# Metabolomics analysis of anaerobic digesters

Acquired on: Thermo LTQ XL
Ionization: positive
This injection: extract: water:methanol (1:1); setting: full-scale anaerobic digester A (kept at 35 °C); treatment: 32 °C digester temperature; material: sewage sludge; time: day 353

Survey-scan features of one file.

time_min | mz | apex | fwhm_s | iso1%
22.44 | 286.108 | 1.5e4 | 8 | -
22.44 | 567.328 | 8.8e3 | 32 | -
22.44 | 222.004 | 8.3e3 | 35 | -
22.44 | 172.152 | 7.9e3 | 7 | -
22.45 | 114.091 | 1.1e4 | 7 | -
22.45 | 328.321 | 9.7e3 | 9 | -
22.45 | 356.352 | 9.0e3 | 23 | -
22.47 | 112.896 | 1.5e4 | 22 | -
22.47 | 325.072 | 1.2e4 | 17 | -
22.47 | 438.378 | 9.0e3 | 13 | -
22.48 | 164.115 | 3.1e4 | 18 | -
22.48 | 384.082 | 8.3e3 | 15 | -
22.50 | 609.175 | 9.2e3 | 13 | -
22.51 | 325.072 | 1.4e4 | 17 | -
22.51 | 96.921 | 1.3e4 | 53 | -
22.51 | 288.117 | 1.1e4 | 17 | -
22.53 | 400.000 | 9.2e3 | 5 | -
22.54 | 326.067 | 1.1e4 | 26 | -
22.56 | 449.216 | 1.1e4 | 44 | -
22.56 | 306.263 | 9.8e3 | 34 | -
22.56 | 60.057 | 8.9e3 | 71 | -
22.60 | 123.091 | 3.9e5 | 15 | -
22.60 | 287.116 | 1.0e5 | 16 | -
22.60 | 104.992 | 1.4e4 | 30 | -
22.62 | 146.093 | 1.7e4 | 9 | -
22.62 | 372.347 | 1.5e4 | 23 | -
22.62 | 56.049 | 9.2e3 | 17 | -
22.62 | 194.117 | 7.7e3 | 9 | -
22.62 | 155.154 | 7.6e3 | 14 | -
22.63 | 81.987 | 2.5e4 | 34 | -
22.63 | 164.118 | 2.3e4 | 7 | -
22.63 | 204.994 | 8.8e3 | 30 | -
22.63 | 267.171 | 8.3e3 | 9 | -
22.63 | 164.140 | 7.8e3 | 7 | -
22.65 | 289.112 | 7.6e3 | 28 | -
22.66 | 286.120 | 2.8e4 | 16 | -
22.66 | 120.966 | 1.8e4 | 9 | -
22.68 | 268.097 | 2.0e4 | 8 | 30
22.68 | 503.375 | 8.8e3 | 30 | -
22.69 | 64.015 | 3.4e5 | 9 | -
22.69 | 112.895 | 2.3e4 | 34 | -
22.69 | 326.067 | 1.3e4 | 29 | -
22.71 | 165.109 | 3.3e5 | 17 | -
22.71 | 170.128 | 2.5e4 | 28 | -
22.71 | 222.163 | 1.5e4 | 8 | -
22.72 | 104.107 | 1.0e4 | 19 | -
22.72 | 151.096 | 7.6e3 | 22 | -
22.74 | 104.992 | 1.0e4 | 14 | -
22.74 | 207.158 | 7.4e3 | 19 | -
22.77 | 158.012 | 1.6e4 | 27 | -
22.80 | 123.091 | 3.4e5 | 7 | -
22.80 | 507.328 | 9.9e3 | 8 | -
22.81 | 64.015 | 3.0e5 | 8 | -
22.81 | 325.073 | 1.6e4 | 8 | -
22.81 | 105.042 | 1.2e4 | 13 | -
22.81 | 195.122 | 7.8e3 | 22 | -
22.86 | 281.189 | 9.6e3 | 68 | -
22.87 | 123.091 | 4.0e5 | 6 | -
22.87 | 165.109 | 2.9e5 | 8 | -
22.87 | 164.099 | 1.2e4 | 14 | -
22.87 | 104.992 | 1.1e4 | 49 | -
22.90 | 60.044 | 3.2e5 | 5 | 2
22.90 | 64.015 | 2.5e5 | 5 | -
22.90 | 164.123 | 8.4e3 | 15 | -
22.92 | 224.128 | 9.2e3 | 131 | -
22.95 | 165.109 | 3.1e5 | 11 | -
22.95 | 166.106 | 1.8e5 | 79 | -
22.95 | 112.896 | 1.8e4 | 9 | -
22.95 | 158.012 | 1.4e4 | 27 | -
22.95 | 438.378 | 8.3e3 | 7 | -
22.98 | 356.352 | 8.2e3 | 14 | -
22.99 | 114.091 | 1.3e4 | 16 | -
22.99 | 288.117 | 1.3e4 | 17 | -
22.99 | 435.250 | 1.1e4 | 29 | -
22.99 | 77.071 | 9.5e3 | 19 | -
22.99 | 194.117 | 8.7e3 | 9 | -
22.99 | 567.328 | 7.8e3 | 10 | -
22.99 | 289.113 | 7.6e3 | 5 | -
23.01 | 64.015 | 3.1e5 | 8 | -
23.01 | 286.107 | 1.2e4 | 9 | -
23.05 | 287.116 | 9.4e4 | 43 | -
23.08 | 268.097 | 2.0e4 | 5 | -
23.08 | 81.987 | 2.0e4 | 17 | -
23.08 | 463.302 | 1.5e4 | 24 | -
23.08 | 104.992 | 8.0e3 | 7 | -
23.11 | 101.071 | 9.6e4 | 120 | -
23.11 | 164.121 | 1.3e4 | 13 | -
23.13 | 325.073 | 1.3e4 | 18 | -
23.13 | 167.110 | 9.6e3 | 38 | -
23.16 | 117.113 | 5.7e4 | 25 | -
23.16 | 146.094 | 1.9e4 | 14 | -
23.18 | 165.109 | 2.6e5 | 14 | 5
23.19 | 326.066 | 1.5e4 | 8 | -
23.19 | 399.999 | 8.7e3 | 31 | -
23.22 | 123.091 | 3.1e5 | 6 | -
23.22 | 164.140 | 1.5e4 | 44 | -
23.22 | 158.996 | 1.4e4 | 25 | -
23.22 | 435.250 | 1.3e4 | 18 | -
23.22 | 104.107 | 1.2e4 | 30 | -
23.25 | 449.217 | 1.0e4 | 41 | -
